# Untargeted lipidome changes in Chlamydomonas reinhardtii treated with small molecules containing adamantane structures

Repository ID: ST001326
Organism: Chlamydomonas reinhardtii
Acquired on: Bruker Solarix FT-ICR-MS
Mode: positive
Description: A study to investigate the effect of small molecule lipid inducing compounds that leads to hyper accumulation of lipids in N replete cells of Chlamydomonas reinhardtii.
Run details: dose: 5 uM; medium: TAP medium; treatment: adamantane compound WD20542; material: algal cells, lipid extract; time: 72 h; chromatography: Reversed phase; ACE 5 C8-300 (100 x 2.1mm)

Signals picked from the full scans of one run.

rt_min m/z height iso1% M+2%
16.40 593.232 1.8e7 - -
16.40 296.619 8.7e6 38 -
16.42 1185.433 2.4e7 81 37
16.42 593.197 1.5e7 33 8
16.42 1185.229 1.4e7 79 33
16.42 593.264 9.8e6 44 -
20.61 924.470 2.9e7 54 -
20.61 924.377 1.9e7 53 -
20.61 924.434 1.2e7 58 19
20.61 785.553 1.2e7 - -
20.62 925.535 1.6e7 33 12
20.71 678.434 1.5e7 41 -
20.88 764.458 1.4e7 - -
20.93 926.392 3.4e7 55 18
20.94 1506.832 1.1e8 89 48
20.94 926.558 8.9e7 53 18
20.94 463.246 1.9e7 54 -
20.94 463.265 1.0e7 52 -
20.95 1670.985 3.3e7 100 54
20.95 1671.874 2.1e7 55 -
20.96 1670.438 1.0e7 101 58
20.97 1670.686 1.4e7 - -
20.98 803.499 1.4e7 58 16
20.98 1511.884 1.3e7 95 47
21.00 1506.940 2.8e8 99 55
21.00 753.491 1.1e7 90 -
21.00 753.597 1.1e7 98 -
21.01 763.389 5.2e7 - -
21.01 762.571 1.4e7 - -
21.01 754.470 8.7e6 29 16
21.02 583.428 1.2e7 - -
21.02 1670.673 9.7e6 - -
21.03 381.214 1.0e7 - -
21.04 803.527 1.0e7 - -
21.05 381.742 4.1e7 4 -
21.05 764.508 3.9e7 22 -
21.06 763.440 2.2e8 - -
21.06 381.729 4.6e7 - -
21.06 583.413 1.6e7 - -
21.07 1507.790 1.3e8 - -
21.07 2254.191 1.3e7 36 14
21.08 762.449 1.0e9 - -
21.08 762.499 2.6e8 50 -
21.08 381.244 1.5e8 - -
21.08 1506.669 1.1e8 91 44
21.08 381.270 5.0e7 - -
21.08 381.262 4.3e7 - -
21.08 254.172 3.7e7 - -
21.08 753.382 3.6e7 80 -
21.08 1506.287 3.3e7 80 -
21.08 753.427 1.9e7 86 -
21.08 254.160 1.6e7 - -
21.08 190.630 1.3e7 - -
21.08 190.635 1.2e7 - -
21.08 254.499 1.1e7 - -
21.08 765.444 1.1e7 - -
21.08 254.155 1.1e7 35 -
21.09 254.176 3.8e7 - -
21.09 190.626 1.9e7 - -
21.11 1506.497 6.5e7 97 49
21.11 254.188 1.4e7 - -
21.11 190.623 9.6e6 - -
21.11 1508.226 9.1e6 - -
21.12 1506.789 1.5e8 - -
21.12 254.183 2.9e7 - -
21.13 762.549 3.1e7 - -
21.13 2253.187 2.8e7 - -
21.13 753.460 1.7e7 78 -
21.13 762.599 1.4e7 - -
21.13 803.453 1.3e7 - -
21.14 762.386 9.3e7 - -
21.14 381.228 8.2e7 14 1
21.14 764.442 5.4e7 - -
21.14 381.280 2.9e7 - -
21.14 254.167 2.6e7 - -
21.14 1509.784 1.7e7 - -
21.14 382.243 8.8e6 - -
21.19 762.573 9.3e6 - -
21.21 762.275 8.8e6 - -
21.24 1507.831 9.6e7 54 26
21.24 1511.790 8.9e6 89 48
21.25 680.494 1.0e7 44 12
21.35 926.555 2.0e7 47 -
21.35 926.491 1.5e7 54 -
21.35 926.391 1.1e7 56 -
21.35 927.524 8.8e6 - -
21.39 798.537 1.0e7 - -
21.44 1510.946 2.6e7 84 41
21.44 765.503 2.4e7 - -
21.44 765.442 1.1e7 - -
21.44 1510.514 8.6e6 - -
21.67 928.570 1.2e8 56 18
21.67 928.531 9.1e7 - -
21.68 928.407 5.5e7 51 17
21.68 464.254 2.5e7 50 -
21.69 1839.052 1.0e7 109 68
21.69 464.284 9.8e6 45 -
21.73 929.478 3.6e7 34 -
21.73 930.538 1.4e7 26 -
21.73 464.272 1.3e7 46 -
21.73 1674.465 9.7e6 102 58
21.73 1674.737 8.8e6 - -
21.74 1674.894 2.4e7 92 51
21.75 1675.014 3.0e7 102 59
21.77 1512.773 1.1e7 - -
21.78 764.487 1.8e8 37 -
21.78 382.252 2.8e7 11 -
21.78 954.586 2.5e7 53 18
21.78 954.487 1.5e7 63 22
21.79 764.515 1.4e8 47 -
21.79 764.402 8.5e7 50 15
21.79 585.425 1.1e7 41 -
21.79 585.441 1.1e7 40 -
21.79 954.411 8.6e6 59 20
21.79 254.831 8.5e6 47 -
21.80 1510.961 1.5e8 94 48
21.80 382.236 5.7e7 48 -
21.82 765.457 6.9e7 31 -
21.82 1510.518 3.6e7 316 -
21.82 1511.522 3.4e7 303 -
21.82 1510.716 2.6e7 101 52
21.82 764.361 1.9e7 50 16
21.82 1512.524 1.7e7 301 -
21.82 382.749 1.2e7 26 -
21.82 755.393 1.1e7 89 -
21.84 766.521 1.8e7 25 -
21.89 1580.949 9.2e6 90 52
21.92 766.568 9.0e6 51 29
21.93 834.437 1.5e7 48 18
21.93 782.537 1.0e7 - -
21.94 834.517 1.7e7 47 -
21.94 834.470 1.6e7 47 -
21.95 834.384 1.2e7 46 14
22.10 782.549 8.4e6 - -
22.13 766.507 2.8e7 42 12
22.13 766.565 9.6e6 51 -
22.14 766.415 2.0e7 45 -
22.14 383.242 9.5e6 40 -
22.15 766.484 2.4e7 49 14
22.25 784.481 1.0e7 - -
22.34 932.524 1.1e7 - -
22.40 931.495 4.5e7 33 9
22.40 1844.084 1.3e7 57 -
22.41 930.547 1.2e8 - -
22.41 930.422 6.1e7 56 18
22.41 465.262 3.1e7 55 -
22.41 465.294 1.3e7 43 -
22.44 930.584 1.5e8 53 18
22.44 930.492 8.4e7 - -
22.44 766.568 1.7e7 48 -
22.44 465.280 1.5e7 51 -
22.45 910.514 1.5e7 51 18
22.45 830.509 1.1e7 - -
22.45 1679.038 1.1e7 100 53
22.45 768.584 8.9e6 48 16
22.46 910.411 9.2e6 54 17
22.47 956.601 2.1e7 58 17
22.47 903.539 1.9e7 56 19
22.47 830.554 1.5e7 54 18
22.47 956.503 1.2e7 62 20
22.48 903.449 9.7e6 57 24
22.51 903.501 1.2e7 63 -
22.57 1514.987 2.4e7 94 53
22.57 1515.895 1.5e7 62 -
22.58 766.507 7.5e7 - -
22.58 766.457 3.2e7 - -
22.58 383.242 2.1e7 37 -
22.59 766.415 4.0e7 45 -
22.59 1655.943 1.4e7 123 93
22.60 766.531 7.0e7 49 -
22.60 748.556 9.2e6 50 -
22.61 767.510 3.1e7 28 -
22.69 1669.933 9.3e6 114 94
22.81 769.547 1.7e7 27 6
22.81 910.500 1.4e7 - -
22.81 1658.954 1.1e7 70 36
22.81 939.425 9.4e6 67 -
22.84 768.430 1.8e7 44 13
22.85 768.544 3.5e7 - -
22.85 768.501 2.6e7 50 14
22.86 939.519 1.5e7 72 -
22.86 1813.820 9.0e6 - -
22.89 909.501 3.7e7 - -
22.89 1816.944 9.6e6 50 25
22.90 907.461 1.1e8 65 29
22.90 907.339 5.3e7 72 36
22.90 453.718 2.5e7 66 -
22.91 453.749 1.1e7 59 -
22.92 907.496 1.1e8 73 -
22.92 907.404 5.7e7 74 40
22.97 453.735 9.0e6 - -
22.98 1718.972 1.5e7 119 87
23.05 812.508 9.4e7 41 -
23.06 812.408 5.1e7 44 12
23.06 406.243 2.5e7 38 -
23.06 1606.988 1.3e7 87 54
23.06 406.267 9.7e6 36 -
23.07 812.536 9.4e7 48 14
23.07 1641.043 1.7e7 124 74
23.07 1624.014 1.0e7 89 54
